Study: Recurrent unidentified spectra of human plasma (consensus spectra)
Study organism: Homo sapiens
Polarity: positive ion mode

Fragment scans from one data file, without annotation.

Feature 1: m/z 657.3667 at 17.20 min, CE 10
BEGIN PEAKS
(657.3663 999)
END PEAKS

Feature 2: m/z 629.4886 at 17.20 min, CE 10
BEGIN PEAKS
(70.0647 60)
(101.0707 377)
(129.0655 335)
(130.0686 25)
(155.0810 64)
(200.1026 69)
(488.2294 11)
(488.5651 19)
(539.5886 52)
(539.9224 77)
(540.2558 13)
(608.3135 39)
(608.4792 49)
(608.8134 20)
(620.1453 28)
(626.8219 28)
(627.1514 38)
(629.4883 999)
END PEAKS

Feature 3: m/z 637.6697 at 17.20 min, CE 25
BEGIN PEAKS
(89.0600 98)
(110.0716 662)
(111.0748 38)
(133.0862 112)
(136.0759 219)
(166.0616 70)
(167.0931 95)
(177.1121 36)
(195.0879 267)
(211.1189 97)
(221.1034 37)
(222.0876 169)
(227.1142 107)
(239.1140 999)
(240.1179 111)
(352.1979 231)
(353.2011 33)
(390.1769 99)
(423.2359 60)
(522.7647 149)
(523.2668 91)
(580.2776 40)
END PEAKS

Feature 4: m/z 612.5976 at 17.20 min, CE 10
BEGIN PEAKS
(70.0650 26)
(539.5894 5)
(606.5956 6)
(610.0240 30)
(610.1649 37)
(610.3093 32)
(610.4531 7)
(612.5972 999)
END PEAKS

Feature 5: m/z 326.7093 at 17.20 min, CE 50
BEGIN PEAKS
(56.9635 44)
(58.0401 132)
(73.0272 378)
(80.0533 53)
(80.9467 22)
(84.9586 90)
(87.0430 86)
(89.0586 999)
(90.0618 21)
(98.9830 26)
(109.0639 29)
(133.0849 92)
(175.9069 32)
(192.9105 22)
(220.9053 31)
(224.8979 22)
(226.9149 27)
(234.8995 21)
(238.8763 24)
(252.9101 22)
(262.9284 27)
END PEAKS

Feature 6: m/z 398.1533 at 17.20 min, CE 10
BEGIN PEAKS
(253.0792 13)
(375.0863 12)
(398.1531 999)
END PEAKS

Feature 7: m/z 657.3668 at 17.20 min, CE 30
BEGIN PEAKS
(657.3664 999)
END PEAKS

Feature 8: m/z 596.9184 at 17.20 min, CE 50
BEGIN PEAKS
(70.0291 78)
(70.0655 999)
(84.0447 137)
(84.0811 407)
(86.0967 536)
(90.0553 192)
(102.0552 104)
(110.0716 583)
(122.0715 175)
(129.1025 220)
(136.0759 260)
(141.1025 76)
(147.0767 101)
(150.0664 62)
(157.1337 66)
(166.0613 85)
(167.0930 209)
(195.0879 199)
(222.0875 74)
(223.1554 61)
(233.1286 125)
(239.1141 256)
END PEAKS

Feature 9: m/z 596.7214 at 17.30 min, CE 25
BEGIN PEAKS
(86.0966 57)
(90.0551 53)
(110.0714 69)
(147.0766 55)
(157.1336 55)
(166.0612 73)
(167.0928 136)
(195.0877 259)
(204.0768 41)
(211.1190 112)
(221.1033 46)
(222.0874 171)
(239.1139 999)
(240.1177 103)
(352.1978 238)
(353.2013 41)
(423.2349 59)
(576.5114 50)
(576.7119 88)
(576.9121 78)
(577.1123 48)
(596.7210 254)
END PEAKS

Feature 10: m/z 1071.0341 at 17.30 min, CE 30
BEGIN PEAKS
(70.0621 147)
(110.0687 999)
(111.0720 46)
(235.1169 137)
(263.1371 656)
(264.1406 90)
(273.1327 89)
(301.1276 95)
(334.1492 29)
(352.1597 106)
(364.1750 69)
(372.1648 47)
(382.1857 200)
(383.1890 46)
(400.1962 241)
(401.1992 53)
(421.1815 31)
(439.1920 32)
(443.2021 36)
(492.2188 50)
(930.7211 36)
(930.9719 39)
END PEAKS

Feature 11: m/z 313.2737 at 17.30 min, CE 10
BEGIN PEAKS
(230.8899 8)
(248.9005 16)
(295.2266 5)
(313.2736 999)
END PEAKS

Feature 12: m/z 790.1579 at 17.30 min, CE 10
BEGIN PEAKS
(790.1578 554)
(790.4080 999)
END PEAKS

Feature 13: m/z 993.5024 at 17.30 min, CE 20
BEGIN PEAKS
(110.0703 43)
(263.1380 194)
(264.1410 21)
(382.1864 38)
(400.1968 142)
(401.2001 24)
(563.2611 13)
(624.3063 44)
(624.8080 34)
(625.3078 12)
(921.2221 17)
(927.9705 69)
(928.2189 138)
(928.4697 145)
(928.7200 83)
(928.9704 49)
(940.4881 22)
(989.2494 18)
(989.5000 18)
(989.7470 14)
(989.9962 17)
(993.5029 999)
END PEAKS

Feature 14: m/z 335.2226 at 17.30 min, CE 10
BEGIN PEAKS
(89.0593 39)
(133.0856 50)
(177.1118 33)
(221.1381 43)
(318.1959 999)
(318.6976 267)
(319.1988 49)
(326.7092 290)
(327.2111 79)
(335.2202 76)
END PEAKS

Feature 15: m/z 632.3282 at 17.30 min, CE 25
BEGIN PEAKS
(70.0642 140)
(84.0798 114)
(86.0955 154)
(101.0700 108)
(110.0703 231)
(120.0799 379)
(129.1013 633)
(187.1069 343)
(226.1543 224)
(352.1607 207)
(445.7212 258)
(446.2233 113)
(558.2951 83)
(589.5089 337)
(589.7093 599)
(589.9097 465)
(590.1104 334)
(590.3114 125)
(628.9254 141)
(629.1264 182)
(629.3259 137)
(632.3280 999)
END PEAKS

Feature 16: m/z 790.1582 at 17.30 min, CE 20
BEGIN PEAKS
(129.0999 20)
(352.1600 55)
(439.1922 16)
(445.7209 70)
(446.2220 28)
(558.2939 17)
(736.6335 32)
(736.8843 51)
(737.1348 47)
(737.3860 25)
(761.6514 23)
(785.9045 26)
(786.1549 16)
(786.4052 15)
(790.1577 999)
END PEAKS

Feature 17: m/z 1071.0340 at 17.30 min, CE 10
BEGIN PEAKS
(1071.0350 446)
(1071.2844 999)
END PEAKS

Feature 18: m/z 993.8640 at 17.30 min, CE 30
BEGIN PEAKS
(110.0701 46)
(166.0598 67)
(167.0915 118)
(195.0864 223)
(204.0752 23)
(211.1178 83)
(221.1021 38)
(222.0861 126)
(223.1539 23)
(239.1127 999)
(240.1165 91)
(251.1488 31)
(304.1757 20)
(334.1863 42)
(350.1811 136)
(352.1968 526)
(353.2000 86)
(423.2341 154)
(424.2368 26)
END PEAKS

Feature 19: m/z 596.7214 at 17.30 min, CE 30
BEGIN PEAKS
(70.0290 65)
(70.0654 180)
(84.0810 112)
(86.0967 237)
(90.0552 131)
(102.0552 68)
(110.0715 234)
(136.0758 73)
(147.0765 134)
(157.1337 163)
(166.0613 131)
(167.0929 259)
(185.1286 80)
(195.0878 373)
(211.1191 139)
(221.1035 79)
(222.0875 199)
(223.1555 67)
(239.1140 999)
(240.1179 102)
(251.1504 83)
(352.1980 228)
END PEAKS

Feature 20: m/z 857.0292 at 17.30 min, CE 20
BEGIN PEAKS
(70.0621 70)
(72.0777 25)
(110.0682 27)
(263.1366 490)
(264.1402 68)
(421.6988 48)
(422.2009 23)
(527.7391 152)
(528.2406 90)
(528.7420 28)
(577.2734 639)
(577.7751 403)
(578.2764 136)
(578.7773 32)
(853.6257 25)
(853.8260 19)
(854.0268 23)
(854.2271 36)
(854.4268 23)
(857.0297 999)
END PEAKS

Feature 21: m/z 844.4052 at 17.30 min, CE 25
BEGIN PEAKS
(60.0446 97)
(72.0810 616)
(84.0446 474)
(101.0712 545)
(126.0551 106)
(154.0500 102)
(171.0766 154)
(189.0871 814)
(200.1031 664)
(201.0871 528)
(216.0981 84)
(217.0820 999)
(218.1136 441)
(240.0980 219)
(257.1246 93)
(288.1191 255)
(311.1351 100)
(312.1192 81)
(316.1138 88)
(328.1616 204)
(329.1454 155)
(346.1722 86)
END PEAKS

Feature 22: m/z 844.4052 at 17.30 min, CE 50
BEGIN PEAKS
(56.0498 131)
(60.0447 214)
(72.0810 360)
(83.0606 123)
(84.0446 999)
(84.0810 170)
(86.0967 389)
(101.0712 282)
(102.0552 207)
(120.0810 173)
(126.0551 268)
(129.0660 129)
(129.1024 134)
(154.0500 121)
(155.0817 106)
(171.0766 145)
(173.0922 125)
(173.1286 110)
(189.0872 382)
(200.1031 228)
(201.0872 321)
(217.0821 318)
END PEAKS

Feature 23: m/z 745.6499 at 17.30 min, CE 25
BEGIN PEAKS
(110.0712 31)
(166.0610 46)
(167.0927 72)
(195.0877 176)
(204.0767 25)
(211.1189 76)
(221.1034 26)
(222.0874 113)
(239.1138 999)
(240.1177 89)
(350.1823 72)
(352.1977 420)
(353.2009 72)
(423.2351 162)
(424.2376 23)
(741.3955 45)
(741.6447 65)
(741.8948 27)
(745.6497 384)
END PEAKS

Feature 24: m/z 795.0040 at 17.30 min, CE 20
BEGIN PEAKS
(70.0644 231)
(72.0800 86)
(110.0704 86)
(203.1025 51)
(263.1383 999)
(264.1419 152)
(421.7002 83)
(422.2014 39)
(464.2137 25)
(527.7403 188)
(528.2419 121)
(528.7429 24)
(577.2743 747)
(577.7761 507)
(578.2771 173)
(578.7778 26)
(792.0010 31)
(795.0044 869)
END PEAKS

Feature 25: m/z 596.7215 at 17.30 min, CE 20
BEGIN PEAKS
(167.0925 16)
(195.0871 49)
(211.1185 22)
(222.0869 39)
(239.1135 280)
(240.1172 30)
(352.1973 64)
(353.2010 10)
(423.2348 14)
(524.5491 12)
(524.7995 10)
(576.5114 25)
(576.7118 34)
(576.9127 31)
(577.1132 15)
(593.1198 16)
(593.3189 40)
(593.5184 47)
(593.7186 32)
(593.9185 24)
(594.1198 10)
(596.7214 999)
END PEAKS

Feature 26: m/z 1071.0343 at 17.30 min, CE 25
BEGIN PEAKS
(70.0606 75)
(110.0669 449)
(235.1150 86)
(263.1359 999)
(264.1387 100)
(301.1262 89)
(352.1584 87)
(382.1845 292)
(400.1952 638)
(401.1982 153)
(408.0789 101)
(563.2588 93)
(779.3689 73)
(930.9696 73)
(971.4880 80)
(999.0026 131)
(1005.5011 110)
(1005.7518 253)
(1006.0022 270)
(1006.2516 211)
(1006.5027 87)
(1071.0350 490)
END PEAKS

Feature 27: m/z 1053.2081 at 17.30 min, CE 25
BEGIN PEAKS
(110.0683 459)
(129.0993 193)
(187.1049 97)
(225.0955 101)
(226.1524 119)
(265.1269 53)
(334.1487 177)
(352.1592 999)
(353.1623 167)
(439.1913 361)
(440.1937 73)
(478.2031 56)
(496.2136 96)
(558.2938 110)
(558.7960 58)
(583.2459 99)
(614.8363 88)
(615.3381 59)
(1022.0192 89)
(1022.5213 102)
(1023.0200 69)
(1053.2091 380)
END PEAKS

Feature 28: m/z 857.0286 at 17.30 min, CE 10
BEGIN PEAKS
(577.2732 25)
(577.7754 17)
(857.0295 999)
END PEAKS

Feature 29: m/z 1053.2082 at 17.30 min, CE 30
BEGIN PEAKS
(70.0613 58)
(84.0770 135)
(110.0681 999)
(129.0991 578)
(136.0726 118)
(187.1047 121)
(200.1364 48)
(225.0954 190)
(226.1522 212)
(237.1319 81)
(257.1218 48)
(265.1269 75)
(272.1692 59)
(334.1486 261)
(352.1591 822)
(353.1621 135)
(411.1964 53)
(439.1915 210)
(478.2024 58)
(496.2127 59)
(583.2451 56)
(664.3403 49)
END PEAKS

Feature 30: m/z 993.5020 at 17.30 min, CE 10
BEGIN PEAKS
(993.5030 458)
(993.7526 999)
END PEAKS
